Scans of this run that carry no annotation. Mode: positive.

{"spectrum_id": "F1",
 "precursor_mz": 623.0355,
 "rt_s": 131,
 "peakList": [[201.1287,48],[204.9723,53],[249.0160,47],[277.9604,45],[295.0232,45],[311.9549,46],[321.2317,62],[339.9329,56],[341.2388,71],[353.9534,45],[356.8238,48],[374.0128,43],[374.9667,64],[393.9737,44],[415.9684,66],[433.0250,66],[437.9737,51],[453.9579,75],[465.1647,51],[478.0002,45],[478.9803,100],[489.2009,81],[495.0171,49],[497.7628,57],[504.9954,51],[549.0441,42],[578.7792,48],[605.0665,63]]}

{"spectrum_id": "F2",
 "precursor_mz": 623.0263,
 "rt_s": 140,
 "peakList": [[101.0688,39],[124.9895,39],[227.0725,38],[291.9348,40],[320.3703,42],[330.8001,30],[347.2912,35],[355.1850,32],[355.2300,39],[373.9668,43],[393.9680,36],[414.0249,48],[418.8113,32],[427.3358,40],[441.7969,36],[473.2034,30],[475.9835,34],[477.9935,29],[486.9221,27],[495.8314,38],[500.9612,32],[502.7335,34],[503.7011,27],[538.9100,34],[540.0026,61],[542.0246,47],[620.9729,31],[623.0328,100]]}

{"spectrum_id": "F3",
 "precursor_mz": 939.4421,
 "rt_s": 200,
 "peakList": [[133.0671,13],[187.1606,13],[189.0882,13],[213.0789,16],[292.0940,13],[343.1285,13],[347.1314,13],[360.0260,13],[364.1439,14],[430.1573,15],[465.2166,40],[486.2504,14],[504.3251,19],[533.2116,16],[556.2960,13],[558.3062,17],[576.2966,24],[580.2169,24],[613.8301,16],[633.3192,17],[709.2897,14],[727.2870,31],[728.3000,18],[789.3881,15],[807.3881,15],[840.3981,13],[921.4273,14],[939.4390,100]]}

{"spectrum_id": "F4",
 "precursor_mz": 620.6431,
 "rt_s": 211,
 "peakList": [[150.0572,63],[173.0909,59],[215.1063,59],[245.1060,64],[334.8943,62],[353.1805,63],[366.1396,83],[382.1875,57],[398.1740,75],[404.9465,63],[431.3803,68],[442.8586,64],[469.2637,75],[472.2525,67],[473.2422,59],[487.0886,76],[502.4660,64],[511.9070,61],[520.7462,79],[526.4407,72],[541.8209,67],[567.2314,71],[567.8091,63],[576.8920,61],[588.2625,68],[604.2846,100],[617.3867,75],[618.3700,69]]}

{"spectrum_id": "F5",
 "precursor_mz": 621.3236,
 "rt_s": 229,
 "peakList": [[86.0979,24],[115.0910,24],[116.0741,45],[143.1169,30],[171.1143,42],[189.1212,35],[235.1026,36],[258.1465,24],[263.1053,77],[264.1105,32],[286.1386,45],[292.9205,20],[302.1538,20],[320.1229,100],[320.1622,20],[321.1306,20],[329.6658,22],[331.1653,43],[344.1718,21],[387.1953,54],[388.2072,23],[391.1461,20],[405.2086,34],[414.2190,23],[433.2079,64],[434.2048,27],[495.8535,20],[540.0132,20]]}

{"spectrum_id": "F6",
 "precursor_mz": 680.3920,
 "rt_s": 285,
 "peakList": [[86.0944,13],[137.0823,11],[141.1009,14],[187.0846,21],[216.1687,13],[273.1819,13],[298.0353,11],[300.1699,100],[300.2184,11],[302.1882,12],[312.8578,14],[365.0866,12],[370.1631,13],[388.8377,11],[397.2591,12],[399.2147,11],[401.4817,13],[413.2572,25],[477.2243,11],[478.7322,11],[525.0504,11],[533.2166,11],[548.7645,11],[563.3294,21],[583.1966,11],[583.3598,14],[614.8603,14],[660.3218,11]]}

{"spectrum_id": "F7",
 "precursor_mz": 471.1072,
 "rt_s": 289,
 "peakList": [[84.9612,6],[157.0973,7],[160.0786,7],[169.0925,5],[199.1803,7],[220.0412,6],[227.1358,8],[247.0479,100],[248.0484,33],[249.0537,6],[249.1201,6],[256.0797,7],[265.0580,12],[269.0363,5],[274.9963,7],[279.9929,6],[299.0286,6],[300.9531,6],[303.0741,6],[305.2373,6],[309.0169,6],[339.2230,6],[361.9608,7],[374.2250,8],[387.1316,6],[408.9370,8],[411.0380,5],[423.2373,6]]}

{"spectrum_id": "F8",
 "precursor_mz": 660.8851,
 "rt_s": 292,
 "peakList": [[113.9530,10],[132.0797,11],[141.1038,15],[159.0935,15],[187.0855,11],[262.1524,19],[272.1770,49],[273.1779,27],[296.2025,11],[300.1716,100],[301.1744,30],[302.1849,14],[349.0121,11],[359.1935,9],[368.2231,9],[375.2364,14],[413.2562,60],[414.2578,14],[441.3178,12],[461.9808,12],[506.1086,11],[510.3073,22],[520.0797,10],[522.2969,12],[528.3525,11],[534.7879,9],[555.3689,10],[621.3765,9]]}

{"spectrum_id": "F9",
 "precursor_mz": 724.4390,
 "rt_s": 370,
 "peakList": [[126.0496,4],[184.0684,4],[222.8392,5],[281.8617,5],[296.8770,4],[307.1849,6],[313.1465,4],[345.1758,4],[378.0219,3],[392.9411,4],[429.2737,4],[437.1953,100],[438.1987,26],[439.2010,10],[440.2068,4],[458.7610,4],[483.1487,3],[484.9374,3],[508.7731,3],[527.5318,4],[541.6779,3],[573.0651,4],[609.0735,4],[669.3534,5],[702.8345,4]]}

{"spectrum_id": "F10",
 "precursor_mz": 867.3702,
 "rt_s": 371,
 "peakList": [[395.4745,3],[437.1951,10],[438.1985,3],[441.0075,4],[453.1688,100],[453.2761,6],[453.4288,4],[454.1735,27],[455.1659,7],[456.1588,5],[456.1995,5],[530.8511,3],[643.8259,3],[652.2458,3],[673.1741,3],[697.5110,3],[757.8481,3]]}

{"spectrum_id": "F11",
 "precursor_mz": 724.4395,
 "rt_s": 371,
 "peakList": [[130.1575,8],[140.1387,9],[164.9256,9],[186.0774,7],[280.8545,9],[317.1266,7],[320.9148,9],[365.1057,9],[368.9176,11],[387.0252,7],[391.7871,8],[410.8358,8],[417.0719,8],[437.1937,100],[437.2607,9],[438.2073,33],[439.0477,8],[439.2036,9],[441.0826,9],[460.1241,8],[471.1695,9],[478.7629,8],[497.0315,8],[533.1159,7],[553.1553,7],[565.1786,7],[577.2835,10],[688.8915,8]]}

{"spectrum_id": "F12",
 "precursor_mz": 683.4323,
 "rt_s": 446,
 "peakList": [[107.0889,12],[133.0869,17],[142.9575,11],[146.0038,15],[161.0075,12],[198.0619,14],[257.1392,10],[301.1591,10],[317.2076,13],[320.2204,11],[335.1267,13],[335.1522,11],[339.1560,10],[340.1598,11],[341.2128,10],[341.3040,20],[342.8671,13],[366.2304,16],[370.3464,14],[385.1968,10],[409.1850,13],[415.2668,11],[426.1649,11],[427.1010,11],[474.2237,13],[528.6315,10],[533.3218,14],[683.4324,100]]}

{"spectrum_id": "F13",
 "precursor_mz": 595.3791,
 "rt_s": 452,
 "peakList": [[125.0958,10],[142.9502,10],[184.0732,21],[194.9881,10],[238.0629,10],[265.2470,11],[283.2842,12],[294.3231,11],[301.1410,43],[303.1905,12],[313.2089,10],[315.2243,17],[317.1188,23],[317.2061,10],[317.2462,20],[318.2242,17],[319.1325,10],[319.1819,22],[319.2234,100],[319.2642,11],[320.2319,21],[321.2054,16],[329.1202,10],[351.1833,10],[351.2839,10],[372.1614,11],[389.2094,10],[595.3799,22]]}

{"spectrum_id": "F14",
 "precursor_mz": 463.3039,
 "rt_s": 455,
 "peakList": [[95.0870,11],[116.9946,15],[134.0598,11],[156.0773,12],[164.9319,14],[167.0898,9],[170.0525,12],[189.0885,9],[208.0862,9],[225.1894,10],[236.1628,11],[244.1283,13],[245.1107,13],[251.1820,11],[267.0995,10],[270.2403,9],[282.0919,11],[319.2067,12],[321.2569,11],[327.1767,11],[329.9944,12],[337.1681,9],[351.1395,13],[365.2882,8],[369.1430,9],[377.1896,8],[447.2535,10],[463.3047,100]]}

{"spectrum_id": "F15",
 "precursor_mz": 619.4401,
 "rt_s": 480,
 "peakList": [[164.9461,12],[184.0710,12],[203.1467,11],[262.9993,12],[283.2582,21],[291.2305,12],[293.2507,12],[299.2653,14],[304.2375,13],[305.2418,14],[307.1952,13],[312.2044,11],[320.2779,14],[321.2069,12],[321.2440,100],[322.2549,19],[329.2402,12],[340.2374,12],[347.2555,13],[349.2304,23],[349.2982,12],[350.2350,11],[351.2364,15],[352.2355,12],[393.2562,12],[424.3620,15],[599.2819,12],[619.4356,33]]}

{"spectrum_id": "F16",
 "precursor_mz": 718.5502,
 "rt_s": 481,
 "peakList": [[51.8974,15],[134.0643,13],[158.9260,14],[164.9332,13],[184.0735,61],[186.0801,12],[202.7926,14],[227.1204,13],[247.2500,13],[265.1084,12],[281.1344,14],[285.9844,13],[295.1428,14],[343.1325,12],[347.2106,21],[347.2622,27],[348.2645,19],[349.2343,54],[350.2680,42],[351.2064,20],[392.3143,100],[393.3152,36],[415.2471,12],[419.2684,19],[427.1795,12],[439.3101,15],[577.5159,32],[578.5211,20]]}

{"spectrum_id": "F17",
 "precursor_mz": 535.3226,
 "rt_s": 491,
 "peakList": [[129.0713,10],[135.1228,14],[158.0177,10],[166.1071,10],[177.1127,10],[214.1279,12],[220.0998,12],[229.0989,13],[235.1252,12],[236.0985,11],[252.2984,10],[253.1096,12],[264.2702,37],[265.8890,12],[279.2379,12],[292.2337,10],[293.2097,11],[315.1898,12],[322.2694,11],[337.2033,12],[349.2312,12],[370.3431,10],[379.2477,11],[387.2990,10],[459.3143,11],[532.3860,11],[533.3337,13],[535.3260,100]]}

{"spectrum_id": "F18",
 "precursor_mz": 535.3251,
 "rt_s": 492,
 "peakList": [[62.9186,10],[115.0569,15],[132.1049,12],[145.0065,13],[164.9256,10],[179.0092,11],[213.1691,11],[216.1338,13],[223.2072,11],[229.0477,13],[233.1179,12],[237.1137,13],[247.2033,11],[252.2385,11],[252.2684,11],[256.2733,12],[264.2704,49],[270.3089,10],[272.9231,11],[303.2293,10],[305.2125,11],[307.2369,12],[311.2428,11],[349.2833,11],[360.3405,11],[409.1876,13],[450.1250,11],[535.3242,100]]}

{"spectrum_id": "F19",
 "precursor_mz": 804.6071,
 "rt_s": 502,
 "peakList": [[117.0935,14],[133.0902,19],[175.1025,13],[177.1469,13],[183.1200,14],[184.0744,100],[186.0827,22],[197.2309,14],[219.1250,14],[241.2544,14],[284.0084,14],[296.0517,15],[308.2305,15],[337.2627,15],[354.2189,18],[377.2734,14],[404.8423,14],[463.3529,14],[465.3704,14],[468.7211,14],[480.3123,15],[524.4220,15],[604.6460,14],[605.5537,16],[646.4913,14],[663.5317,14],[679.5219,14],[804.6125,25]]}

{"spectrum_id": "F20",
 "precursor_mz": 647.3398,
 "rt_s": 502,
 "peakList": [[124.0888,13],[133.0902,13],[139.1685,12],[156.9749,17],[196.0975,14],[202.0374,13],[307.2054,16],[320.2633,26],[321.2477,15],[325.2736,13],[347.2229,22],[348.2585,18],[349.2227,13],[349.3425,17],[350.2793,12],[351.2544,12],[374.2972,12],[377.2951,15],[378.3417,13],[389.1906,12],[391.2874,12],[395.2555,13],[421.2593,15],[462.2710,15],[465.9237,12],[503.3662,13],[608.4694,13],[647.3427,100]]}

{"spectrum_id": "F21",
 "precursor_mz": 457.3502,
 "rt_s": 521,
 "peakList": [[86.1007,13],[93.0681,15],[101.0725,13],[111.0421,12],[119.0892,13],[121.0363,13],[122.9817,12],[135.1179,12],[140.0748,12],[145.1019,13],[161.1310,10],[172.0591,10],[179.1071,10],[216.8176,17],[217.1983,10],[219.1419,10],[222.9513,10],[225.1292,12],[264.2702,11],[275.2325,12],[301.2554,12],[323.1435,10],[351.3398,10],[352.3734,11],[354.1958,12],[413.2396,12],[454.5247,12],[457.3516,100]]}

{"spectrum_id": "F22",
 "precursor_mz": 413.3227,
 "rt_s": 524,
 "peakList": [[70.9638,15],[95.0857,16],[97.0977,13],[101.0695,18],[109.0623,13],[117.9963,13],[136.0461,14],[136.0786,13],[138.9855,16],[151.0814,13],[166.1145,14],[174.9866,16],[175.1424,13],[184.0770,14],[190.0350,13],[239.9561,12],[246.8873,12],[255.2620,15],[267.2842,12],[293.1208,12],[299.2785,13],[332.8925,13],[369.2760,13],[371.1674,13],[378.4269,16],[380.1883,12],[411.3026,15],[413.3236,100]]}

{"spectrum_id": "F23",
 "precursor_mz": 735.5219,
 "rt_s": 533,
 "peakList": [[52.9567,8],[107.1096,8],[125.0894,6],[184.0754,100],[184.1206,9],[185.0757,25],[186.0767,8],[205.1887,6],[235.0581,7],[235.2380,7],[282.1618,8],[304.2789,6],[365.2272,6],[369.2803,10],[372.2926,6],[375.2863,6],[375.3325,8],[377.2682,6],[422.3332,6],[434.3165,6],[438.2858,11],[453.2129,6],[495.2869,7],[515.1230,6],[534.4844,6],[591.5457,8],[732.5555,10],[735.5191,49]]}

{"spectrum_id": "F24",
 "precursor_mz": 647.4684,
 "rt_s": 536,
 "peakList": [[119.0872,5],[133.0809,5],[228.0498,6],[260.2693,4],[264.2706,6],[265.0758,5],[268.9997,4],[282.1650,5],[283.2579,4],[296.9895,4],[315.1895,8],[319.1898,5],[319.2753,4],[321.2053,5],[333.2792,7],[335.2506,4],[345.2823,5],[349.1306,4],[350.2011,4],[364.2949,5],[369.3412,5],[405.2822,5],[469.4399,5],[505.3944,4],[506.3943,5],[547.4334,5],[553.9545,8],[647.4688,100]]}

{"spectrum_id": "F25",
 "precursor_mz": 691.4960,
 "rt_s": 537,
 "peakList": [[125.0049,15],[182.9855,16],[184.0740,45],[185.0753,15],[217.1986,12],[226.1357,12],[233.1966,12],[250.1809,12],[293.1686,12],[293.1993,13],[311.2986,14],[320.1992,14],[321.2422,12],[327.2339,12],[329.2217,14],[330.0554,13],[334.2941,14],[335.2870,13],[346.1656,13],[359.2496,12],[364.1186,16],[375.2514,13],[379.2744,14],[384.3937,15],[395.2410,14],[463.2099,15],[490.3576,13],[691.4929,100]]}

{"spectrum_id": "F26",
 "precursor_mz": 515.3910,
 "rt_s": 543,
 "peakList": [[115.0994,14],[149.1381,15],[165.0838,15],[169.0455,15],[172.1141,21],[189.0718,13],[231.0584,13],[232.7930,14],[257.2477,18],[263.1408,16],[276.2793,15],[283.2712,17],[298.0935,15],[301.1414,15],[305.2504,16],[309.2712,13],[334.3231,12],[344.1751,13],[347.1945,12],[387.3260,13],[389.2257,13],[397.4214,14],[432.3838,15],[447.3286,16],[461.2500,13],[494.2961,14],[513.4009,25],[515.3903,100]]}

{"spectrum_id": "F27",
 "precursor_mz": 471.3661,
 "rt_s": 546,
 "peakList": [[95.0858,10],[97.0662,10],[107.0499,9],[118.0872,8],[135.1158,8],[137.1312,9],[146.0279,10],[149.0993,10],[151.1231,9],[159.1165,9],[172.1168,9],[174.1018,8],[202.0346,8],[203.1125,8],[214.2529,8],[239.1380,11],[239.2364,8],[255.0939,10],[255.2019,9],[266.1255,8],[272.2043,9],[352.2203,9],[401.3264,8],[410.7268,9],[468.4415,8],[468.5451,15],[469.3451,18],[471.3659,100]]}

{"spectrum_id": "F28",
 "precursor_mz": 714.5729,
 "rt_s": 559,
 "peakList": [[104.1106,13],[127.1473,22],[149.1378,14],[151.1105,13],[184.0722,100],[185.0804,12],[186.0877,13],[235.2464,15],[237.1803,13],[265.1691,13],[283.1569,11],[283.2673,12],[295.1556,14],[347.6606,11],[384.3306,12],[401.2896,12],[419.3186,12],[421.3073,12],[528.4752,11],[546.4792,13],[574.4981,13],[575.5001,34],[577.5192,76],[619.4412,12],[672.4761,12],[711.4371,13],[712.4342,12],[712.6942,15]]}

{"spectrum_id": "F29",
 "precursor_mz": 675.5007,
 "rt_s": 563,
 "peakList": [[165.1167,12],[165.1652,17],[199.1317,12],[227.1935,13],[235.1642,13],[235.7651,14],[247.2017,15],[284.2653,14],[301.1346,13],[302.8548,17],[306.9330,14],[319.1964,13],[319.2557,15],[332.9900,12],[347.2934,17],[348.0797,14],[348.2948,14],[362.1710,13],[374.2964,14],[381.3018,12],[396.8860,14],[446.0969,12],[481.1917,15],[531.4361,13],[576.4991,15],[655.5532,12],[672.4248,14],[675.4963,100]]}

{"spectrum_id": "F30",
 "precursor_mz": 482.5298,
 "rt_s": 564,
 "peakList": [[85.1040,12],[101.0707,9],[116.0525,10],[121.0622,10],[166.0967,9],[175.0367,11],[183.1765,12],[187.0030,11],[214.2586,11],[222.1213,9],[226.2463,12],[254.2812,23],[255.2880,11],[258.2785,17],[267.1154,10],[282.3128,11],[284.3127,10],[286.3104,15],[343.2096,10],[387.1266,11],[437.3413,9],[439.1306,27],[439.2140,12],[464.5187,16],[465.5304,12],[480.5191,15],[480.5524,20],[482.5305,100]]}

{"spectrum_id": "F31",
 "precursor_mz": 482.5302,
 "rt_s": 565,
 "peakList": [[109.0999,18],[111.1147,12],[111.9818,12],[124.0888,10],[125.0828,10],[134.9542,13],[139.1216,15],[141.8641,10],[154.0944,10],[172.1169,10],[177.1629,11],[191.1824,12],[206.1694,11],[217.0494,11],[230.2473,12],[249.1510,10],[254.2810,48],[254.3194,11],[255.2920,18],[259.2892,11],[261.3128,10],[305.2437,10],[363.0197,11],[464.5146,31],[480.5046,10],[480.5565,20],[480.6698,10],[482.5280,100]]}

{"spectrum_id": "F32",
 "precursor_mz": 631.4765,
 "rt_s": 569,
 "peakList": [[86.8827,9],[109.1039,17],[124.0909,9],[142.0913,9],[144.0671,9],[149.0700,10],[207.1321,11],[225.1353,10],[227.1351,10],[230.1467,9],[278.2187,9],[291.2351,9],[305.2473,10],[352.3207,9],[362.3114,16],[363.2086,11],[365.2610,18],[368.3255,9],[375.2897,9],[399.2263,10],[424.3653,12],[426.1074,11],[546.3686,11],[551.5148,10],[613.5543,9],[628.5558,9],[629.4536,10],[631.4733,100]]}

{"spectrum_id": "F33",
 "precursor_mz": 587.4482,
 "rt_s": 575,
 "peakList": [[118.9744,11],[124.0865,14],[126.0718,10],[163.9085,13],[165.1161,12],[172.1168,10],[177.0940,11],[179.1686,12],[197.1288,14],[205.0890,10],[260.1742,13],[278.1327,10],[286.3038,11],[295.1734,11],[301.1390,10],[313.1180,11],[315.1755,13],[321.2067,15],[321.2435,17],[329.2795,13],[349.2942,12],[357.3458,10],[377.2603,10],[389.3004,12],[502.3410,11],[513.4324,11],[585.4199,12],[587.4521,100]]}

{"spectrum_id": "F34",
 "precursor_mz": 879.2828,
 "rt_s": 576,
 "peakList": [[172.1156,4],[286.0346,4],[288.0339,4],[305.9821,12],[471.1046,100],[472.1089,15],[473.1040,42],[473.1775,4],[474.1053,8],[475.1033,4],[506.2314,3]]}

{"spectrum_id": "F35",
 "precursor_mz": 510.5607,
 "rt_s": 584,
 "peakList": [[101.0688,13],[111.0686,12],[119.0461,10],[135.1182,12],[151.1085,12],[153.0745,10],[166.0968,12],[172.1153,13],[182.1504,10],[209.2059,12],[210.8854,11],[235.1191,13],[254.2848,25],[256.2628,16],[258.2752,10],[266.2781,10],[282.3152,30],[286.3120,21],[316.8187,12],[375.3557,11],[415.3849,10],[465.3203,11],[471.0969,14],[477.0768,11],[492.5490,23],[508.5435,15],[508.5821,27],[510.5604,100]]}

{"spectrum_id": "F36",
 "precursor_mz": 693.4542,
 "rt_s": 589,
 "peakList": [[65.0252,9],[83.0881,9],[211.0848,10],[211.2119,10],[214.1863,9],[227.1566,10],[237.2210,9],[292.7167,10],[298.2005,11],[301.1425,9],[321.2514,10],[323.1859,17],[339.2154,9],[346.2032,12],[349.2947,11],[350.2613,12],[355.2939,9],[391.3155,9],[431.2487,10],[437.2125,14],[505.3550,27],[506.3557,9],[549.4892,25],[551.5005,10],[691.5184,30],[691.5679,16],[691.6271,10],[693.4564,100]]}

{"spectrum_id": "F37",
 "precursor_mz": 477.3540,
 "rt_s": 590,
 "peakList": [[54.0663,70],[93.0703,55],[95.0695,51],[107.0870,73],[109.1020,63],[110.1092,62],[116.0548,56],[121.1001,100],[123.1143,50],[124.0884,79],[151.1159,61],[154.1315,63],[161.1314,50],[172.1183,50],[191.1029,60],[204.1424,56],[217.1550,53],[228.2333,57],[254.2472,51],[274.7455,56],[295.0644,61],[311.3025,75],[321.2000,53],[333.1108,55],[366.1930,52],[429.3735,64],[461.4214,94],[475.3280,61]]}

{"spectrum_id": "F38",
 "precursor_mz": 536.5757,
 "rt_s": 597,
 "peakList": [[89.0621,8],[89.0790,8],[91.0560,7],[101.0692,17],[107.0806,7],[121.1042,8],[125.0892,7],[131.0387,8],[147.1123,8],[158.1624,9],[189.1619,8],[190.1174,8],[219.2156,7],[235.2207,8],[254.1400,8],[264.2689,20],[265.2709,11],[282.2779,11],[284.2972,18],[285.2953,7],[293.2058,7],[321.2455,12],[344.9866,7],[363.7921,8],[406.2949,8],[472.2733,7],[492.3796,8],[536.5760,100]]}

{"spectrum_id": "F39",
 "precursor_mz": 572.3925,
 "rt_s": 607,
 "peakList": [[121.0670,7],[122.0401,7],[124.0877,11],[136.0925,7],[147.1194,7],[163.1229,7],[174.1304,8],[176.1164,7],[177.1653,6],[202.1245,22],[207.1359,7],[220.1341,12],[230.1163,16],[248.1302,27],[266.1365,24],[288.1200,10],[301.1107,7],[348.1387,11],[349.1414,7],[349.3383,6],[361.2375,7],[400.2473,19],[460.2672,31],[461.2680,10],[493.1606,6],[501.4364,7],[570.4426,7],[572.3932,100]]}

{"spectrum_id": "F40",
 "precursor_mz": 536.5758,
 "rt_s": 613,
 "peakList": [[71.0056,5],[101.0718,7],[126.1095,5],[137.0681,5],[172.1139,4],[184.0759,6],[207.1348,5],[237.1009,5],[237.2203,4],[245.1599,4],[250.1901,4],[254.2834,4],[264.2751,8],[268.3003,7],[284.2904,8],[286.3067,7],[299.2715,5],[356.2527,5],[474.3533,4],[477.4364,5],[480.5203,5],[487.4235,5],[526.0840,5],[533.5051,5],[534.3640,6],[534.4541,6],[534.8466,5],[536.5760,100]]}

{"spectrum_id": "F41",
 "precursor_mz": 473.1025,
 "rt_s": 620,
 "peakList": [[106.0751,15],[114.9225,15],[116.0534,28],[124.0864,16],[172.1164,100],[174.1200,18],[201.1229,15],[219.1422,17],[268.0276,17],[270.2399,26],[279.2276,17],[286.0245,19],[288.0278,16],[301.2488,15],[303.0836,17],[311.2318,15],[326.9857,15],[353.2841,14],[361.1055,16],[387.2791,14],[413.3411,15],[429.3724,15],[470.3910,58],[471.1039,73],[471.3399,22],[471.3717,45],[471.4716,16],[473.1023,55]]}

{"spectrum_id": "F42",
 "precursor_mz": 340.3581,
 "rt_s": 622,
 "peakList": [[88.0761,13],[89.0810,11],[91.0561,8],[105.0316,8],[107.0478,9],[107.0827,8],[121.1065,9],[124.0826,8],[127.1094,9],[130.0614,8],[130.1234,14],[133.0970,9],[142.8244,8],[143.0873,8],[151.0766,11],[158.1125,10],[184.0761,8],[186.1016,8],[210.1440,9],[211.0902,8],[213.0992,10],[215.1819,8],[229.1618,9],[257.2668,8],[264.2697,10],[284.2945,18],[323.2404,8],[340.3567,100]]}

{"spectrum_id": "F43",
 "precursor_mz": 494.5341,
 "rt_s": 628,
 "peakList": [[85.1032,6],[88.0749,5],[99.0860,5],[101.0751,5],[102.0928,4],[107.0086,4],[118.0870,5],[161.1386,4],[186.9403,4],[195.1409,4],[214.1857,5],[214.2497,4],[226.2491,5],[242.2498,7],[242.2999,4],[243.2493,4],[248.1882,5],[261.1710,4],[270.2801,13],[284.3189,4],[329.3297,4],[358.1462,5],[432.3462,4],[432.5074,5],[480.4163,4],[491.3766,5],[492.4098,4],[494.5326,100]]}

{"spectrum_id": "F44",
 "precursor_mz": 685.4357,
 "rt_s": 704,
 "peakList": [[96.9214,5],[124.0798,5],[157.0992,5],[169.1978,5],[222.1508,6],[238.1060,5],[259.0903,6],[261.1485,7],[291.0858,5],[316.1357,4],[357.1500,5],[369.1460,4],[371.2304,4],[375.3204,5],[439.3386,5],[467.3315,5],[495.2507,6],[496.2578,5],[523.1748,5],[552.3438,7],[553.3320,7],[600.3760,6],[621.5117,5],[631.3723,5],[666.4617,5],[683.3660,5],[683.4377,5],[685.4371,100]]}

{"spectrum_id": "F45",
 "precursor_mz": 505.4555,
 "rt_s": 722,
 "peakList": [[100.1140,13],[102.0947,16],[109.1021,11],[170.1513,11],[171.1120,11],[221.1572,14],[234.1148,15],[240.2680,10],[254.1113,12],[256.2641,78],[270.3126,11],[282.7169,11],[284.2947,100],[285.3064,24],[293.8641,12],[298.9735,11],[309.1427,10],[315.3103,11],[316.2004,12],[320.3317,12],[346.2442,11],[375.2986,12],[380.3446,10],[417.8809,12],[419.2107,10],[464.3643,13],[502.3867,13],[503.4158,12]]}

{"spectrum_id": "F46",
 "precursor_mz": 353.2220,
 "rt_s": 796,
 "peakList": [[84.0691,11],[109.0726,10],[114.0779,13],[116.9857,11],[124.0870,25],[125.0002,13],[128.9964,11],[131.0583,14],[146.0708,11],[148.0881,45],[159.0008,11],[173.1323,12],[184.0730,44],[185.0939,12],[189.0825,11],[190.1061,11],[199.9882,11],[213.1121,11],[214.1157,13],[217.0342,12],[225.1440,15],[229.1615,12],[230.1394,100],[231.1394,17],[241.0162,13],[253.0909,12],[254.1435,12],[264.2654,24]]}

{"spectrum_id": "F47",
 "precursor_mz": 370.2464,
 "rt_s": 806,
 "peakList": [[109.0987,9],[121.0300,13],[124.0864,100],[125.0938,9],[148.0874,16],[149.0701,9],[150.0693,10],[165.1149,13],[182.0832,10],[189.1111,19],[195.0689,9],[211.2029,10],[216.8267,9],[233.0175,10],[238.8521,11],[241.0321,9],[244.9206,10],[247.9161,9],[264.8008,9],[268.2631,16],[268.9117,9],[299.8911,9],[305.0768,9],[306.8709,11],[319.2893,9],[357.2480,11],[360.9130,9],[362.7430,9]]}

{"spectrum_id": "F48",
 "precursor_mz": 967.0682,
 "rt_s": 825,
 "peakList": [[160.9722,8],[178.9477,11],[202.9962,9],[220.1024,7],[273.1230,9],[278.9984,10],[289.8899,9],[324.9579,9],[357.2253,8],[376.9203,9],[380.8863,9],[616.6353,13],[644.4656,9],[703.7290,10],[714.5803,16],[719.3812,8],[734.5805,12],[764.8344,12],[766.5065,10],[795.7437,9],[806.8226,12],[816.4326,14],[828.5064,10],[880.8295,11],[901.5208,9],[921.8306,10],[922.0069,100],[923.0115,19]]}

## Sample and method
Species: Pseudomonas aeruginosa
Instrument: maXis
Sample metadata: strain: PACF08; treatment: bicarbonate
Title: Bicarbonate and Pseudomonas 3D
MassIVE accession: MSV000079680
